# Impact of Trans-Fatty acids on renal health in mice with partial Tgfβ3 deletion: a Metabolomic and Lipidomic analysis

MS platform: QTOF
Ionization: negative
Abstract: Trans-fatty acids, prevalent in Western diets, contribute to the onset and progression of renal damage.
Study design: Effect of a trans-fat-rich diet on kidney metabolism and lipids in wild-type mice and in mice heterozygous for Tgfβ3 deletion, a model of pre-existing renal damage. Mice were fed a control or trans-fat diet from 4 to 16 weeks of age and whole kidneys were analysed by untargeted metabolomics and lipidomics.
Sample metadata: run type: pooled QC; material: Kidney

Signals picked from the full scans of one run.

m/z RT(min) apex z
522.992 13.20 9.1e2 -
854.495 13.21 2.2e3 1
933.180 13.21 1.9e3 -
935.179 13.21 1.3e3 -
812.542 13.21 1.0e3 -
90.905 13.21 9.5e2 -
320.887 13.21 9.4e2 -
945.073 13.21 9.3e2 -
832.543 13.23 1.5e3 -
892.510 13.23 1.5e3 -
836.541 13.23 1.5e3 1
316.948 13.23 9.1e2 -
899.562 13.25 2.2e3 1
938.125 13.25 1.6e3 -
940.122 13.25 1.5e3 -
901.506 13.25 1.3e3 -
129.976 13.26 1.1e3 -
688.492 13.28 3.7e3 -
180.987 13.28 2.5e3 -
925.504 13.30 3.5e3 1
955.102 13.30 1.9e3 -
993.490 13.30 1.1e3 1
898.559 13.31 3.7e3 -
814.540 13.31 9.2e2 -
689.495 13.33 1.8e3 -
898.081 13.33 9.6e2 -
160.893 13.35 1.2e3 -
352.857 13.36 1.3e3 -
128.932 13.36 1.1e3 -
186.934 13.36 1.1e3 -
793.167 13.36 9.3e2 -
942.546 13.38 2.3e3 1
877.549 13.38 1.4e3 -
806.542 13.38 1.3e3 -
818.567 13.38 1.2e3 -
841.526 13.40 2.2e3 -
689.555 13.40 1.0e3 -
226.027 13.40 9.2e2 -
895.592 13.41 1.5e3 1
765.521 13.41 1.4e3 -
218.984 13.41 9.7e2 -
841.563 13.43 1.5e3 -
822.559 13.43 1.3e3 -
652.475 13.45 2.2e3 1
749.414 13.45 1.2e3 -
661.369 13.46 1.5e3 1
679.431 13.46 1.2e3 -
668.449 13.48 1.2e3 -
537.508 13.50 2.5e3 -
820.537 13.50 1.1e3 -
143.898 13.51 1.0e3 -
1011.534 13.53 1.1e3 -
954.102 13.55 3.1e3 -
719.487 13.55 3.0e3 -
846.538 13.55 1.4e3 -
1112.729 13.55 1.3e3 1
951.150 13.55 1.2e3 -
952.105 13.58 3.3e3 -
779.555 13.58 2.3e3 -
934.179 13.58 1.4e3 -
906.502 13.58 8.9e2 -
845.534 13.60 3.9e3 -
784.548 13.60 1.8e3 1
121.029 13.60 9.3e2 -
912.518 13.61 2.5e3 1
953.495 13.61 1.1e3 -
61.989 13.61 1.0e3 -
761.578 13.63 3.5e3 -
791.588 13.63 1.4e3 -
243.890 13.63 1.0e3 -
939.125 13.65 1.4e3 -
165.938 13.65 1.2e3 -
798.557 13.65 1.2e3 -
990.028 13.66 2.7e3 2
1013.031 13.66 1.0e3 2
948.156 13.68 3.4e3 1
123.005 13.68 9.3e2 -
814.553 13.68 9.0e2 -
976.423 13.70 1.2e3 -
893.463 13.70 1.1e3 -
908.435 13.71 2.7e3 1
760.548 13.71 2.3e3 -
907.430 13.71 2.2e3 -
922.488 13.71 1.3e3 1
960.455 13.71 1.2e3 -
975.417 13.71 9.0e2 -
797.535 13.71 8.8e2 -
902.538 13.73 3.4e3 -
1054.521 13.73 2.7e3 1
966.469 13.73 1.8e3 1
860.484 13.73 1.3e3 -
225.007 13.73 1.2e3 -
1110.471 13.73 9.1e2 -
1027.508 13.75 3.0e3 -
1048.501 13.75 1.8e3 1
997.493 13.75 1.4e3 1
1064.477 13.75 1.4e3 1
1116.489 13.75 9.9e2 -
980.513 13.76 3.2e3 1
936.507 13.76 1.2e3 1
1122.507 13.76 1.1e3 1
970.522 13.76 1.1e3 -
327.234 13.76 1.0e3 -
924.492 13.76 9.6e2 -
862.433 13.76 9.5e2 -
1095.492 13.76 9.3e2 -
840.531 13.78 3.4e3 -
903.540 13.78 2.0e3 1
248.968 13.78 1.0e3 -
996.489 13.80 2.2e3 -
1028.510 13.80 2.0e3 1
842.529 13.80 1.9e3 -
1109.472 13.80 1.1e3 -
933.516 13.80 1.0e3 1
1045.935 13.81 3.6e3 -
720.495 13.81 2.8e3 -
166.042 13.81 1.8e3 -
805.194 13.81 9.2e2 -
1000.499 13.83 1.2e3 -
850.487 13.85 1.3e3 -
221.025 13.85 1.1e3 -
854.526 13.86 2.2e3 -
852.488 13.86 1.2e3 1
942.469 13.88 2.1e3 1
869.462 13.88 1.7e3 1
965.533 13.88 1.1e3 -
836.481 13.90 2.1e3 1
793.526 13.90 1.9e3 1
925.442 13.90 8.9e2 -
743.540 13.91 2.9e3 -
241.058 13.91 2.8e3 -
150.010 13.91 1.8e3 -
838.433 13.91 1.2e3 1
951.419 13.91 1.2e3 -
255.233 13.93 1.1e3 -
1023.046 13.93 1.0e3 2
868.465 13.95 2.3e3 -
937.608 13.95 1.9e3 1
952.423 13.95 1.5e3 -
696.496 13.95 1.3e3 -
872.486 13.95 9.5e2 -
736.549 13.96 2.2e3 -
817.535 13.96 1.5e3 -
989.511 13.96 9.1e2 -
979.507 13.98 2.2e3 -
1000.521 13.98 2.1e3 -
972.491 13.98 1.7e3 -
1000.041 13.98 1.3e3 1
936.454 13.98 1.3e3 1
932.514 14.00 2.0e3 -
907.531 14.00 1.8e3 1
1085.473 14.00 9.9e2 -
975.501 14.01 1.0e3 -
816.532 14.03 2.7e3 -
878.528 14.03 2.6e3 -
821.534 14.03 1.7e3 -
940.538 14.03 1.6e3 -
1092.491 14.03 1.0e3 -
584.526 14.05 3.1e3 1
1003.512 14.05 2.5e3 1
1030.520 14.05 2.0e3 -
1025.507 14.05 1.0e3 -
1001.508 14.05 9.7e2 -
887.529 14.05 9.2e2 -
1040.480 14.06 1.1e3 1
956.514 14.08 2.4e3 1
879.532 14.08 1.3e3 -
737.552 14.08 1.2e3 -
1008.529 14.08 9.9e2 -
973.493 14.08 9.6e2 -
683.444 14.08 9.5e2 -
839.503 14.10 2.1e3 -
226.027 14.10 1.4e3 -
1031.527 14.10 1.4e3 1
1016.479 14.10 9.0e2 -
963.140 14.11 3.5e3 1
951.516 14.13 2.2e3 1
948.492 14.13 1.3e3 -
855.531 14.13 1.1e3 -
824.560 14.13 1.0e3 -
886.529 14.15 1.8e3 -
974.491 14.15 1.2e3 -
1074.506 14.15 9.4e2 -
901.575 14.15 9.1e2 -
838.499 14.16 3.8e3 -
774.538 14.16 2.2e3 -
281.007 14.16 1.9e3 -
1013.050 14.16 1.6e3 2
981.129 14.16 1.5e3 -
459.002 14.16 1.0e3 -
608.525 14.18 2.2e3 1
965.138 14.18 1.7e3 -
921.179 14.18 1.0e3 1
252.996 14.18 9.6e2 -
92.921 14.18 9.2e2 -
1061.475 14.18 9.1e2 -
858.560 14.20 3.8e3 -
823.567 14.20 3.2e3 -
939.536 14.20 2.5e3 -
1006.520 14.20 1.9e3 1
